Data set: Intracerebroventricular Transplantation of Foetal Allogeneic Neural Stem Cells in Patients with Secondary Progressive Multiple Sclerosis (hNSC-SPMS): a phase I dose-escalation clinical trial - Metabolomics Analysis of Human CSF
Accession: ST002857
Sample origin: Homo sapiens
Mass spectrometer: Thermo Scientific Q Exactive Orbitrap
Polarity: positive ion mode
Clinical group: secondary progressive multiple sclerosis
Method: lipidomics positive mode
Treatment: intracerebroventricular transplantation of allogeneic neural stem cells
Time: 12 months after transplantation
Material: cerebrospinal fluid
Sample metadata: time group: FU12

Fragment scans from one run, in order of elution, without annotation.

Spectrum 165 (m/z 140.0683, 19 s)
m/e = 74.0972 114.0893 140.0683
Abundance = 45 8 100

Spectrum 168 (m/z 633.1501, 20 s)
m/e = 80.9485 82.9455 104.9927 128.9536 186.9956 244.9538 246.9512 268.9984 292.9599 633.1483
Abundance = 38 35 100 80 76 80 47 42 15 29

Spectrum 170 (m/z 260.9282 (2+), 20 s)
m/e = 62.9826 80.9486 82.9456 96.9223 120.9664
Abundance = 28 8 11 100 5

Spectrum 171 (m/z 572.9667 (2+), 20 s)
m/e = 80.9485 104.9927 128.9536 162.9508 186.9953 244.9540 244.9774 268.9152 268.9983 292.9582
Abundance = 38 100 66 7 95 57 4 5 49 10

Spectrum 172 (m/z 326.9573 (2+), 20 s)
m/e = 62.9825 80.9486 104.9927 128.9536 162.9504 163.0339 186.9949 244.9536
Abundance = 4 100 91 81 10 14 15 9

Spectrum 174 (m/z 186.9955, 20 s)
m/e = 104.9928
Abundance = 100

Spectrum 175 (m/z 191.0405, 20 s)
m/e = 62.9827 167.0557 173.0298 191.0403
Abundance = 3 1 16 100

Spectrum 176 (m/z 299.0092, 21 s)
m/e = 104.9927 135.0029
Abundance = 4 100

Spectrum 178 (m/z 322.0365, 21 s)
m/e = 104.9927 158.0301 240.0334
Abundance = 5 100 5

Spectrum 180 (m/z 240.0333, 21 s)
m/e = 80.9486 158.0302
Abundance = 3 100

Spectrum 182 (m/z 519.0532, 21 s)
m/e = 63.9875 96.9221 98.9196 128.9536 134.0600 144.9279 191.0402 191.0770 231.0323 295.0255
Abundance = 6 6 8 27 5 9 100 10 17 24

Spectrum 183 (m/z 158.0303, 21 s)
m/e = 96.9372 130.8488 140.1070 158.0298
Abundance = 10 11 16 100

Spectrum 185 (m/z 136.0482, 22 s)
m/e = 65.0411 99.9377 104.0696 118.0110 124.9014 136.0482
Abundance = 1 1 1 1 1 100

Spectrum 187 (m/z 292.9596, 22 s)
m/e = 128.9536
Abundance = 100

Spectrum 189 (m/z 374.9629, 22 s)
m/e = 128.9537
Abundance = 100

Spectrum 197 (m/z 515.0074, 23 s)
m/e = 104.9927 128.9536 186.9953 268.9984
Abundance = 85 29 100 41

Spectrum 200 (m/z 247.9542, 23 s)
m/e = 79.9418 82.9455 104.9927 105.9961 182.1673 225.0430 228.0538
Abundance = 7 100 83 36 8 27 8

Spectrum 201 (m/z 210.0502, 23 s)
m/e = 70.2495 73.2643 79.4812 82.3839 83.5745 102.6792 153.1974 205.4343 210.0500
Abundance = 12 15 15 13 15 14 16 17 100

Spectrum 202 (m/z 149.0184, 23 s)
m/e = 51.6923 52.3491 58.8696 62.9826 80.3654 123.4573
Abundance = 4 4 5 100 5 5

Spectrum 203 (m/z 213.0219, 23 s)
m/e = 55.9769 57.0344 62.9827 85.1013 96.9224 130.0653 133.0600 159.9951 195.9954
Abundance = 37 32 100 48 77 41 42 66 82

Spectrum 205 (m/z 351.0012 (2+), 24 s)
m/e = 104.9927 128.9536 186.9953
Abundance = 100 35 45

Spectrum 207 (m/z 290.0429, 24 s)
m/e = 58.9086 58.9935 104.9929 126.1408 150.0131 227.0536 244.1526 290.0430
Abundance = 27 31 42 43 46 41 48 100

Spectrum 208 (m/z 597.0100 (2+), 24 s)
m/e = 104.9927 128.9536 186.9953 268.9983 292.9597 316.9206
Abundance = 69 52 100 62 8 3

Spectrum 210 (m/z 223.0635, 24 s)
m/e = 73.0476 80.9485 82.9456 91.0577 104.9926 207.0326 209.0097 223.0636
Abundance = 3 82 75 10 25 13 5 100

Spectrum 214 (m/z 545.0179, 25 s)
m/e = 58.0796 69.0952 104.9928 128.9538 135.0029
Abundance = 12 11 17 84 100

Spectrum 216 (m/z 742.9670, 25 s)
m/e = 128.9533 140.8217 200.1382 215.7554 377.1261 421.1300 478.1832 621.1785
Abundance = 100 99 89 93 96 99 96 100

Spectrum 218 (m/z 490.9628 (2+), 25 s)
m/e = 80.9485 104.9927 128.9536 162.9507 186.9953 244.9537 268.9988 277.2855 292.9589 344.4980
Abundance = 50 100 77 9 81 40 22 3 6 3

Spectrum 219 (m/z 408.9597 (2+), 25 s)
m/e = 80.9485 104.9927 128.9536 144.9266 162.9507 186.9951 244.9541
Abundance = 49 100 43 3 9 46 8

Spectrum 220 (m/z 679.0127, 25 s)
m/e = 104.9926 128.9536 185.2144 186.9951 209.2108 268.9693 268.9983 292.9595 316.9217 656.2991
Abundance = 51 42 3 94 3 5 100 13 6 4

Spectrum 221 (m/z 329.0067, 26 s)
m/e = 78.9564 82.9456 104.9927 128.9536 247.0040
Abundance = 5 4 100 19 11

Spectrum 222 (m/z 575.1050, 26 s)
m/e = 82.9454 104.9927 128.9538 186.9953 242.9597 246.9507 247.0042 268.9988 329.0062 502.8682
Abundance = 33 83 100 56 15 28 28 21 16 16

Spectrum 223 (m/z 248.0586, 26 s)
m/e = 77.9807 82.9455 104.9927 105.9960 113.9880 123.0928 225.0431 240.1102
Abundance = 12 50 100 31 11 13 98 13

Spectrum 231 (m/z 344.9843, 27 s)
m/e = 51.9870 62.9824 104.9927 116.0546 128.9535 162.9565 241.2544 262.9807
Abundance = 4 7 100 5 7 4 5 20

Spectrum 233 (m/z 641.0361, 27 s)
m/e = 62.9825 144.9845 186.9951 226.9876 268.9976 356.8179 449.1355 458.0428 556.4267 605.1532
Abundance = 62 60 55 100 50 30 28 27 27 33

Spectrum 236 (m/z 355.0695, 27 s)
m/e = 56.8968 91.0579 106.1282 128.9538 157.0236 191.0398 191.0764 248.2105 285.0096 355.0687
Abundance = 13 53 14 13 14 100 78 14 45 21

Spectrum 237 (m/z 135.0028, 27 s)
m/e = 62.9827 93.0374 96.0288 107.0859 135.0029
Abundance = 14 24 9 100 29

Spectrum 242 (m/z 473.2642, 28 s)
m/e = 59.0613
Abundance = 100

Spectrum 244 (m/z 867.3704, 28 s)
m/e = 128.9539 292.9594 453.1669
Abundance = 8 5 100

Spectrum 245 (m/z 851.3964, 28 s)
m/e = 437.1935
Abundance = 100

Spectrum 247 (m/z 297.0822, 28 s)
m/e = 54.7892 55.5413 67.4801 75.6413 92.1613 122.3741 172.7726 267.0005 281.0504 283.0306
Abundance = 14 14 12 14 15 15 20 19 20 100

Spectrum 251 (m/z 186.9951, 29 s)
m/e = 104.9927
Abundance = 100

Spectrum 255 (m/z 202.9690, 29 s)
m/e = 56.0756 62.9826 119.0191 120.9668 137.0296 159.1861 161.0663 179.0518 179.0772
Abundance = 5 48 88 18 100 6 19 8 26

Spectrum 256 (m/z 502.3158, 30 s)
m/e = 62.0348 88.1127 164.9076 439.1711
Abundance = 6 100 7 8

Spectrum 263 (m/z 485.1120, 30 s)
m/e = 123.1560 307.7220 348.3474 485.1157
Abundance = 19 20 21 100

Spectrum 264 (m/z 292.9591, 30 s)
m/e = 128.9536
Abundance = 100

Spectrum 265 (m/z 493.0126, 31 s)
m/e = 82.9455 104.9927 121.8599 181.0412 186.0258 186.9955 247.0044 280.9206 406.0749 445.8764
Abundance = 8 100 7 7 8 34 61 10 10 11

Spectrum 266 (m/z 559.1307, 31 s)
m/e = 62.9825 78.9899 104.9931 131.9660 226.9888 243.1005 322.2804 493.4352 559.1324
Abundance = 25 17 17 18 53 19 20 18 100

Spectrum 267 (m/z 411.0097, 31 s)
m/e = 104.9927 128.9540 247.0036 255.0916
Abundance = 100 5 52 6

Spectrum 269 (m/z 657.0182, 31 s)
m/e = 77.9018 104.9926 124.1244 135.0625 186.9953 247.0042 564.4324
Abundance = 25 100 32 31 59 65 34

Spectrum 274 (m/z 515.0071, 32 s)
m/e = 104.9927 128.9534 186.9953 268.9981
Abundance = 95 8 100 41

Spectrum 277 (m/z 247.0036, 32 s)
m/e = 82.9455 104.9927
Abundance = 20 100

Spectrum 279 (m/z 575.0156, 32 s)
m/e = 104.9928 128.9531 154.9901 186.9958 247.0045 329.0075 382.7127
Abundance = 76 16 15 47 100 22 16

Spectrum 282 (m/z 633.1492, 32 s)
m/e = 56.5372 59.2866 60.8298 63.9346 68.5146 73.3035 120.0877 147.4865 214.3588 574.4970
Abundance = 67 71 60 68 66 70 77 78 87 100

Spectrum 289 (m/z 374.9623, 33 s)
m/e = 91.0579 105.0230 128.9535 359.3991
Abundance = 12 7 100 8

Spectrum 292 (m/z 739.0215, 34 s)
m/e = 80.1065 169.9256 254.7404 257.8448 268.9987 480.8722 485.2241 523.8218 583.8231 713.6265
Abundance = 69 87 85 79 84 96 81 73 87 100

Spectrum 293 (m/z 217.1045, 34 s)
m/e = 75.9905 81.1172 114.9448 134.8331 144.1415 177.9309 217.1048
Abundance = 12 12 13 12 14 14 100

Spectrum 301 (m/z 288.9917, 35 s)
m/e = 57.9689 64.9782 104.9926 149.0270
Abundance = 17 67 100 19

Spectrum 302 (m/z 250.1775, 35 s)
m/e = 80.0551 131.1548 146.8831 250.1781
Abundance = 39 45 45 100

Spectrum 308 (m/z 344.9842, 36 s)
m/e = 62.9823 104.9927 128.9023 131.1516 134.0419 142.1124 144.9082 252.7742 262.9816
Abundance = 5 100 4 5 4 4 5 4 24

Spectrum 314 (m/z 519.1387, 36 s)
m/e = 73.9688 84.9022 208.9760 299.0629 482.1151
Abundance = 41 38 50 100 46

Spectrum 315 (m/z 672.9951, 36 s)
m/e = 57.0256 109.0433 120.9039 249.2145 262.9819 323.2139
Abundance = 52 73 71 67 100 82

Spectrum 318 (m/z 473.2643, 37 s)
m/e = 59.0613
Abundance = 100

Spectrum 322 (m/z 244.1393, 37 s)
m/e = 101.0092 119.0193 137.0296 142.0350 160.0456 161.0660 179.0525 179.0763 190.9205
Abundance = 9 100 61 58 33 74 4 63 3

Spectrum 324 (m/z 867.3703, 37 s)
m/e = 145.0620 317.2767 403.4323 453.1652
Abundance = 73 81 87 100

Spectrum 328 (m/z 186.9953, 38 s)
m/e = 104.9928
Abundance = 100

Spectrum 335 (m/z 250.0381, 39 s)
m/e = 61.0297 227.0222 232.0285
Abundance = 76 100 84

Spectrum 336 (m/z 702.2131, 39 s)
m/e = 63.0726 68.9743 332.1391 476.9373 648.7351
Abundance = 62 59 81 75 100

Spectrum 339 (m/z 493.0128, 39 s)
m/e = 56.0869 59.9914 78.0658 104.9927 186.9957 192.7762 232.1347 247.0045 329.0063
Abundance = 7 6 7 100 24 8 7 56 13

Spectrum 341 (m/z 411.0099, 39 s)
m/e = 58.0484 104.9927 247.0043 285.0741
Abundance = 5 100 66 7

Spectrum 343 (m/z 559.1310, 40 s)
m/e = 75.9035 103.0267 264.7802 559.1307
Abundance = 34 35 37 100

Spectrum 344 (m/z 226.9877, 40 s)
m/e = 61.9917 62.9826 121.0169 139.0269 144.0320 144.9849 162.0433 163.0641 167.0553 181.0742
Abundance = 5 100 16 9 27 8 18 13 6 8

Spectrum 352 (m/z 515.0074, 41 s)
m/e = 59.9649 64.0464 104.9927 128.9539 186.9956 268.9981 463.8347 502.1756
Abundance = 4 5 100 6 99 48 6 7

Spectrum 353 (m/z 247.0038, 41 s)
m/e = 82.9456 104.9928
Abundance = 4 100

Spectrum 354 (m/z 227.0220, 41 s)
m/e = 62.9826 82.9060 86.9101 121.0168 139.0272 144.0323 144.9852 162.0432 163.0631 181.0742
Abundance = 100 5 5 30 21 38 6 20 12 18

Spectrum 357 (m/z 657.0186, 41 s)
m/e = 104.9923 247.0046 287.2035 307.1019 359.3933
Abundance = 88 100 46 52 56

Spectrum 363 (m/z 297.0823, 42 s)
m/e = 79.0063 91.0579 266.9985 281.0532 283.0300
Abundance = 21 40 28 31 100

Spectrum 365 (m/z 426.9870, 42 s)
m/e = 52.9942 104.9929 247.9394 262.9826 269.8280
Abundance = 19 84 25 100 23

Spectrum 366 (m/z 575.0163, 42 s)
m/e = 81.0174 104.9928 170.2007 186.9954 218.9767 247.0033 329.0067 474.2942 553.0944
Abundance = 40 97 42 82 43 100 74 50 47

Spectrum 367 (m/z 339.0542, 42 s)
m/e = 85.0147 298.7680 300.0615 328.7410
Abundance = 62 67 100 65

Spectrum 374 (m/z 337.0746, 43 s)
m/e = 99.8822 101.8486 116.0302 117.1296 181.2076 337.0749
Abundance = 1 1 1 1 1 100

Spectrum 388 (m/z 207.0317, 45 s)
m/e = 71.9741 73.9055 102.8720 117.9211 142.0356 143.0359 161.0473
Abundance = 42 42 47 48 63 100 83

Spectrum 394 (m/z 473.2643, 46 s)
m/e = 59.0613
Abundance = 100

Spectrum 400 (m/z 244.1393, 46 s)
m/e = 101.0091 119.0193 137.0297 142.0351 160.0456 161.0409 161.0660 179.0764
Abundance = 9 100 65 62 27 6 76 55

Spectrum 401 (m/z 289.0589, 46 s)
m/e = 64.9782 104.9927 229.0013 243.2764
Abundance = 100 73 28 26

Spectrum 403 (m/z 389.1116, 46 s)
m/e = 73.0184 104.9929 139.1507 225.1103
Abundance = 39 100 34 33

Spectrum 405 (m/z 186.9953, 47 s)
m/e = 104.9928
Abundance = 100

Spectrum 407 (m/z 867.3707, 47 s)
m/e = 66.7418 76.8244 206.3397 239.1210 439.5833 453.1679 782.7314
Abundance = 8 8 9 9 8 100 9

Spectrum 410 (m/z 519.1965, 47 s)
m/e = 124.9744 146.8105 378.2112 437.1935 453.4789 458.7527 505.9330 517.4896
Abundance = 21 17 19 100 21 22 22 25

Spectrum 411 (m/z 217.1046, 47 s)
m/e = 53.6159 66.2936 92.7172 124.9252 174.0075 217.1046
Abundance = 12 12 13 16 17 100

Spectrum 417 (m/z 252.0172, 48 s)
m/e = 74.8780 94.0005 229.0010 247.0121
Abundance = 51 48 100 64

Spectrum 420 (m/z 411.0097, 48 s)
m/e = 80.0575 104.9927 105.9466 247.0033
Abundance = 9 100 11 53

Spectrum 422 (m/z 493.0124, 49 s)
m/e = 67.0104 104.9927 186.9957 247.0039 401.9149 478.0720
Abundance = 16 100 23 84 18 19

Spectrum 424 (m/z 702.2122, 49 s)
m/e = 299.0609 319.6634 355.0722 460.7531 485.7226 534.5156
Abundance = 100 71 96 100 92 88

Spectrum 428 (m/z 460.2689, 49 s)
m/e = 54.9745 64.8952 89.0042 119.0859 123.0680 135.0807 186.1513 241.8516
Abundance = 4 4 6 100 5 27 5 5

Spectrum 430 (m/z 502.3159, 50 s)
m/e = 88.1127 165.0136 405.9487 444.8638 456.0359
Abundance = 100 4 4 5 4

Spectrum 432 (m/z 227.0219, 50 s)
m/e = 61.9929 62.9826 116.0052 121.0166 139.0275 144.0323 162.0433 163.0635 181.0741 227.0200
Abundance = 12 100 12 63 28 87 51 39 41 20

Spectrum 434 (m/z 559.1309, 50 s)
m/e = 52.8432 53.8480 65.1524 70.9362 81.4965 81.7996 97.6125 301.8991 533.2722
Abundance = 88 79 91 82 76 88 85 100 97

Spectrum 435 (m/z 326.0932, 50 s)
m/e = 62.9958 73.0341 131.0877 229.7783 261.0314
Abundance = 25 28 33 31 100

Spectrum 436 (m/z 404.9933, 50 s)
m/e = 50.2147 58.2326 65.3402 73.4920 78.5869 104.9927 138.3232 152.5012 160.1893 286.6715
Abundance = 57 54 56 57 65 100 77 60 62 69

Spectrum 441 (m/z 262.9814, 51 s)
m/e = 104.9927 119.0192 137.0294 161.0408 161.0660 179.0762 218.8134
Abundance = 100 83 49 11 70 78 10

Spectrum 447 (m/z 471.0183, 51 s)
m/e = 64.8110 65.7267 67.6577 80.4465 91.6341 104.9923 113.1900 243.4404 247.0041
Abundance = 38 40 38 41 42 100 42 57 61

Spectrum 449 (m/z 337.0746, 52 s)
m/e = 103.9936 126.1549 266.2527 325.0295 337.0748
Abundance = 4 5 4 5 100

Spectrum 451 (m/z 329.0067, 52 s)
m/e = 100.9585 104.9928 218.1358 227.0216 247.0043
Abundance = 3 100 3 8 17

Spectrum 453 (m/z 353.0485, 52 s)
m/e = 60.5144 64.8886 99.1542 128.9538 148.6601 287.4713
Abundance = 17 20 26 100 23 23

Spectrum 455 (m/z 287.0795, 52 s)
m/e = 62.9826 71.0088 104.9925 106.0696 114.1396 155.0792 183.8149 204.9944 227.0218 227.0415
Abundance = 80 45 72 47 54 58 51 78 100 77

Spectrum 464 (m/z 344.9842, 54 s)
m/e = 61.9654 68.9327 71.0537 104.9927 125.1404 150.0064 157.8060 182.2314 261.0311 262.9813
Abundance = 6 6 7 100 7 7 8 9 24 25

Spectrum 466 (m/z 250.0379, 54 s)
m/e = 112.9704 114.0483 125.0999 218.9701 229.0009
Abundance = 76 77 67 74 100

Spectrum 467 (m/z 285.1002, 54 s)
m/e = 76.9006 225.0430 225.0622 227.0212 227.0401
Abundance = 12 100 29 13 61

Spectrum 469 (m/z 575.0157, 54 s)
m/e = 57.9413 115.0937 147.8347 325.2949 394.3215
Abundance = 61 74 72 100 75

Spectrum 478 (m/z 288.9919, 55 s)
m/e = 64.9782 66.0815 104.9930 160.8631 206.9901
Abundance = 100 22 99 30 26

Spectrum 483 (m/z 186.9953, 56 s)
m/e = 104.9927 145.0970
Abundance = 100 3

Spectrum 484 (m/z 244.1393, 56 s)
m/e = 101.0092 119.0192 124.0250 137.0295 142.0350 143.0550 160.0455 161.0659 179.0764 184.0823
Abundance = 9 100 4 57 59 3 30 78 72 6

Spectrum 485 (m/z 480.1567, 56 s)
m/e = 91.0580 217.8804 240.8347 265.0901 267.1657 329.9953 342.9996 359.0271 428.3617
Abundance = 100 55 57 62 55 62 65 85 65

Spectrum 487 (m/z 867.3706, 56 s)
m/e = 101.0587 166.0702 409.0761 592.8517 595.2585
Abundance = 78 100 78 82 96

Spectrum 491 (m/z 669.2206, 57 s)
m/e = 59.0612 318.3066 342.0801 403.3687 556.1230 622.5804
Abundance = 100 41 37 39 51 52

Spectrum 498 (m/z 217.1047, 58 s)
m/e = 55.6972 66.9298 82.5640 163.3718 188.5320 217.1050
Abundance = 9 10 10 10 11 100

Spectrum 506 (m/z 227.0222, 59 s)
m/e = 62.9826 121.0169 139.0273 144.0323 162.0424 163.0635 181.0742 210.2630 227.0201
Abundance = 63 56 48 100 46 40 28 8 11

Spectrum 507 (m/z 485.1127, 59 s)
m/e = 50.1426 52.5588 63.8182 70.3759 93.4900 128.8717 471.9534
Abundance = 76 66 73 74 78 79 100
